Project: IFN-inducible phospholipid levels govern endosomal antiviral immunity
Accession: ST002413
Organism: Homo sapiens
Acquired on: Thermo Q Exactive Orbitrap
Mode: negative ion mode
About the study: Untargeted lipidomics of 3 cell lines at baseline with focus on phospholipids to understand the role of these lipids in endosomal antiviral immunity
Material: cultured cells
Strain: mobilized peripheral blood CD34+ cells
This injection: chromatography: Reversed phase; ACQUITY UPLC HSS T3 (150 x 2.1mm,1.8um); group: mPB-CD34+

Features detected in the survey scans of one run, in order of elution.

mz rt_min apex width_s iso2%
772.9997 1.09 5.1e6 5 28
594.9772 1.09 3.8e6 5 33
676.9804 1.09 3.5e6 5 33
364.9795 1.09 3.3e6 5 -
348.9670 1.09 3.1e6 5 -
430.9702 1.09 3.1e6 5 -
758.9838 1.09 3.0e6 5 32
282.9585 1.09 2.9e6 13 -
282.9763 1.09 1.9e6 5 -
830.9589 1.09 1.9e6 4 -
446.9653 1.09 1.8e6 10 -
266.9637 1.09 1.6e6 5 -
198.9753 1.09 1.6e6 5 -
528.9682 1.09 1.5e6 9 -
939.0059 1.09 1.1e6 5 -
580.9614 1.09 1.0e6 5 -
514.9709 1.09 9.9e5 5 -
542.9633 1.09 9.8e5 7 -
662.9647 1.09 9.3e5 5 -
744.9686 1.09 8.4e5 6 -
826.9713 1.09 6.7e5 5 -
908.9733 1.09 5.6e5 6 -
782.9477 1.09 5.1e5 9 -
455.0149 1.11 1.6e7 7 3
855.0030 1.11 3.9e6 5 37
209.0043 1.11 3.1e6 10 -
937.0065 1.11 2.8e6 5 -
840.9874 1.11 2.5e6 5 36
922.9908 1.11 1.8e6 6 -
1019.0097 1.11 1.6e6 5 -
1004.9939 1.11 1.2e6 6 -
624.9669 1.11 1.1e6 7 -
706.9702 1.11 1.1e6 6 -
1086.9976 1.11 9.2e5 5 -
952.9799 1.11 8.5e5 5 -
870.9765 1.11 7.4e5 7 -
1183.0145 1.11 7.3e5 4 -
1169.0021 1.11 6.3e5 5 -
460.9600 1.11 6.1e5 6 -
901.0180 1.11 5.4e5 5 -
1034.9824 1.11 5.1e5 5 -
1006.9939 1.11 5.1e5 4 -
708.9695 1.11 4.1e5 5 -
860.0174 1.11 3.7e5 5 -
1124.9726 1.11 3.6e5 6 -
626.9660 1.11 3.6e5 5 -
544.9610 1.11 3.5e5 5 -
1206.9751 1.11 3.4e5 6 -
610.9503 1.11 3.4e5 6 -
970.9972 1.11 3.3e5 6 -
378.9568 1.11 2.9e5 7 -
462.9576 1.11 2.3e5 6 -
724.9870 1.11 1.8e5 9 -
387.0272 1.13 5.9e7 7 2
469.0304 1.13 5.2e7 7 3
551.0339 1.13 4.6e7 6 4
305.0239 1.13 4.2e7 7 2
633.0373 1.13 3.6e7 6 4
715.0406 1.13 2.9e7 6 5
223.0201 1.13 1.8e7 9 -
537.0182 1.13 1.8e7 7 4
797.0443 1.13 1.7e7 6 6
373.0114 1.13 1.7e7 10 2
619.0215 1.13 1.6e7 7 5
701.0250 1.13 1.5e7 7 6
291.0083 1.13 1.1e7 10 -
879.0476 1.13 1.1e7 6 6
783.0284 1.13 9.7e6 7 5
961.0508 1.13 7.6e6 5 -
865.0317 1.13 7.1e6 6 8
567.0079 1.13 7.1e6 6 9
649.0113 1.13 6.5e6 6 12
485.0045 1.13 6.1e6 6 6
731.0148 1.13 6.0e6 6 11
947.0351 1.13 4.9e6 7 -
813.0181 1.13 4.5e6 6 -
403.0011 1.13 4.3e6 6 -
523.0025 1.13 3.9e6 9 -
1043.0543 1.13 3.8e6 5 -
687.0093 1.13 3.7e6 9 -
605.0061 1.13 3.7e6 9 -
634.9958 1.13 3.3e6 6 10
895.0217 1.13 3.2e6 6 13
716.9990 1.13 3.2e6 6 -
1029.0385 1.13 3.2e6 5 -
552.9923 1.13 2.9e6 6 -
769.0128 1.13 2.7e6 6 -
440.9991 1.13 2.4e6 10 -
358.9959 1.13 2.4e6 10 -
977.0248 1.13 2.3e6 5 -
470.9889 1.13 1.9e6 8 -
851.0163 1.13 1.8e6 7 16
1125.0574 1.13 1.8e6 5 -
933.0199 1.13 1.7e6 6 30
1111.0416 1.13 1.5e6 5 -
1059.0285 1.13 1.5e6 5 -
276.9925 1.13 1.3e6 10 -
1015.0231 1.13 9.9e5 6 -
1193.0442 1.13 8.4e5 5 -
788.9736 1.13 8.1e5 6 -
